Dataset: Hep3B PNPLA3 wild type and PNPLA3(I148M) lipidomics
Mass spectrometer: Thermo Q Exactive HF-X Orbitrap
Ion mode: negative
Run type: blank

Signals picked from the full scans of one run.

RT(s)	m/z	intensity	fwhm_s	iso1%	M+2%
430	428.187	3.5e4	10	-	-
430	509.494	3.2e4	10	-	-
430	385.939	2.9e4	8	-	-
430	239.129	2.7e4	9	-	-
430	372.902	2.5e4	15	-	-
430	319.116	2.4e4	7	-	-
430	618.851	2.4e4	11	-	-
430	774.645	2.2e4	36	-	-
430	280.967	2.0e4	12	-	-
431	1043.051	6.2e4	20	30	-
431	368.962	6.1e4	11	-	-
431	299.919	5.7e4	40	-	-
431	481.333	5.6e4	5	-	-
431	764.608	5.3e4	38	-	-
431	329.270	5.0e4	4	-	-
431	407.169	5.0e4	8	-	-
431	355.322	4.4e4	83	-	-
431	221.155	3.7e4	8	-	-
431	239.092	3.5e4	7	-	-
431	760.586	3.5e4	18	-	-
431	535.159	3.4e4	5	-	-
431	488.894	2.7e4	9	-	-
431	211.097	2.5e4	47	-	-
431	396.891	2.4e4	7	-	-
431	229.144	2.2e4	54	-	-
431	791.613	2.2e4	13	-	-
431	249.034	2.0e4	12	-	-
432	207.088	5.3e4	11	-	-
432	313.079	4.2e4	6	-	-
432	341.004	3.9e4	7	-	-
432	288.992	3.5e4	12	-	-
432	576.864	3.1e4	8	-	-
432	430.069	3.1e4	9	-	-
432	212.881	3.0e4	7	-	-
432	980.972	3.0e4	11	-	-
432	602.876	2.8e4	6	-	-
432	536.884	2.6e4	10	-	-
432	209.004	2.5e4	11	-	-
432	413.364	2.5e4	47	-	-
432	461.145	2.3e4	8	-	-
432	297.162	2.2e4	4	-	-
432	492.899	2.2e4	11	-	-
432	243.124	2.2e4	19	-	-
432	229.108	2.1e4	43	-	-
432	598.854	2.0e4	6	-	-
433	743.595	6.1e4	40	-	-
433	582.881	5.2e4	7	-	-
433	588.898	4.8e4	7	-	-
433	716.617	3.9e4	14	-	-
433	440.889	3.6e4	9	-	-
433	829.594	3.2e4	8	-	-
433	288.937	3.0e4	13	-	-
433	550.864	3.0e4	9	-	-
433	656.886	2.7e4	7	-	-
433	484.446	2.4e4	21	-	-
433	999.045	2.3e4	20	-	-
433	333.095	2.3e4	17	-	-
433	285.207	2.2e4	16	-	-
433	297.047	2.0e4	4	-	-
433	493.426	2.0e4	7	-	-
433	404.930	2.0e4	10	-	-
434	812.586	5.6e4	19	-	-
434	758.588	3.0e4	23	-	-
434	498.917	2.5e4	22	-	-
434	266.862	2.1e4	61	-	-
435	395.353	2.2e4	50	-	-
438	355.159	2.8e4	5	-	-
438	244.901	2.6e4	45	-	-
443	409.311	6.3e4	33	-	-
443	1143.044	4.5e4	14	-	-
443	650.868	2.9e4	32	-	-
443	233.154	2.6e4	21	-	-
443	430.929	2.4e4	16	-	-
443	215.092	2.1e4	15	-	-
444	473.283	6.5e4	9	28	-
444	297.047	6.4e4	9	-	-
444	368.962	5.6e4	13	-	-
444	1045.066	5.6e4	11	-	-
444	333.096	3.9e4	7	-	-
444	250.965	3.2e4	14	-	-
444	462.880	3.1e4	8	-	-
444	430.069	3.0e4	6	-	-
444	242.176	3.0e4	37	-	-
444	341.004	2.8e4	14	-	-
444	329.233	2.5e4	27	-	-
444	482.877	2.4e4	8	-	-
444	384.357	2.3e4	16	-	-
444	294.179	2.2e4	27	-	-
445	520.910	7.2e4	28	-	-
445	387.098	6.7e4	4	-	-
445	792.144	5.8e4	13	-	-
445	264.934	5.0e4	20	-	-
445	738.583	4.2e4	20	-	-
445	285.065	3.6e4	6	-	-
445	296.893	3.6e4	73	-	-
445	227.092	3.3e4	12	-	-
445	302.831	3.2e4	8	-	-
445	717.613	3.2e4	8	-	-
445	280.983	3.1e4	23	-	-
445	508.876	3.1e4	15	-	-
445	423.385	3.0e4	41	-	-
445	274.977	3.0e4	25	-	-
445	227.982	2.9e4	70	-	-
445	624.869	2.9e4	40	-	-
445	212.985	2.7e4	13	-	-
445	297.244	2.5e4	14	-	-
445	677.433	2.5e4	5	-	-
445	534.888	2.4e4	6	-	-
445	295.228	2.1e4	10	-	-
446	399.184	6.8e4	7	-	-
446	672.101	6.2e4	14	-	-
446	298.957	4.4e4	29	-	-
446	315.075	4.1e4	5	-	-
446	428.187	3.9e4	10	-	-
446	243.160	3.6e4	20	-	-
446	407.169	3.5e4	14	-	-
446	288.992	3.3e4	11	-	-
446	497.458	2.8e4	12	-	-
446	618.852	2.8e4	18	-	-
446	871.235	2.6e4	7	-	-
446	280.967	2.4e4	9	-	-
446	212.999	3.3e4	19	-	-
446	362.942	3.0e4	14	-	-
446	656.886	2.0e4	7	-	-
447	329.270	3.3e4	7	-	-
447	236.105	2.6e4	23	-	-
447	556.881	2.6e4	15	-	-
447	857.597	2.3e4	7	-	-
448	727.648	4.3e4	58	-	-
448	469.426	3.6e4	41	-	-
448	271.228	2.5e4	38	-	-
449	275.076	5.7e4	336	-	-
449	344.979	3.0e4	35	-	-
450	673.099	4.2e4	14	55	-
450	207.931	2.2e4	12	-	-
452	746.139	4.1e4	12	-	-
453	229.997	3.1e4	61	-	-
453	239.129	2.0e4	6	-	-
454	999.045	2.3e4	17	-	-
456	255.233	2.5e4	14	-	-
456	206.942	3.6e4	54	-	-
456	933.071	2.9e4	5	-	-
456	372.902	2.3e4	30	-	-
456	482.877	2.0e4	13	-	-
457	209.067	5.6e4	7	-	-
457	387.098	5.5e4	6	-	-
457	935.073	4.2e4	7	-	-
457	262.976	3.4e4	26	-	-
457	902.114	2.5e4	5	-	-
458	915.193	6.9e4	11	90	104
458	934.072	3.0e4	7	-	-
458	211.046	3.0e4	19	-	-
458	302.828	2.5e4	12	-	-
458	937.072	2.3e4	5	-	-
459	214.177	6.9e4	21	-	-
459	1211.031	4.6e4	52	-	-
459	381.338	2.1e4	16	-	-
461	773.642	3.6e4	26	-	-
462	795.636	3.0e4	14	-	-
464	841.628	5.3e4	20	50	-
464	214.177	3.4e4	26	-	-
464	812.586	2.9e4	19	-	-
464	401.083	2.4e4	51	-	-
464	862.595	2.3e4	11	-	-
464	857.573	2.1e4	11	-	-
465	758.589	2.3e4	13	-	-
466	452.411	6.0e4	9	35	-
466	355.158	2.8e4	20	-	-
468	840.622	4.8e4	17	-	-
468	326.972	3.3e4	18	-	-
468	285.207	2.0e4	52	-	-
469	1145.059	3.6e4	44	-	-
470	1107.063	2.3e4	31	-	-
472	806.135	3.5e4	8	63	65
472	1111.038	2.8e4	19	-	-
473	779.117	2.6e4	9	-	-
473	781.114	2.4e4	8	-	-
476	893.157	3.8e4	18	89	79
476	213.911	2.4e4	58	-	-
485	270.860	2.0e4	49	-	-
487	860.132	4.2e4	6	-	-
496	842.970	2.0e4	19	-	-
496	315.254	2.0e4	43	-	-
497	931.151	4.0e4	7	76	76
498	214.182	3.5e4	34	-	-
505	1289.059	3.5e4	40	-	-
505	861.131	2.0e4	13	-	-
506	867.007	2.4e4	20	-	-
506	792.985	2.0e4	29	-	-
507	794.981	2.4e4	6	-	-
507	294.179	2.2e4	13	-	-
507	1109.079	2.2e4	14	-	-
507	277.145	2.0e4	37	-	-
508	214.181	4.0e4	9	-	-
508	226.911	2.5e4	10	-	-
508	723.065	2.3e4	12	-	-
509	693.033	2.4e4	13	-	-
509	763.018	2.2e4	40	-	-
509	809.009	2.1e4	47	-	-
510	512.477	2.5e4	20	-	-
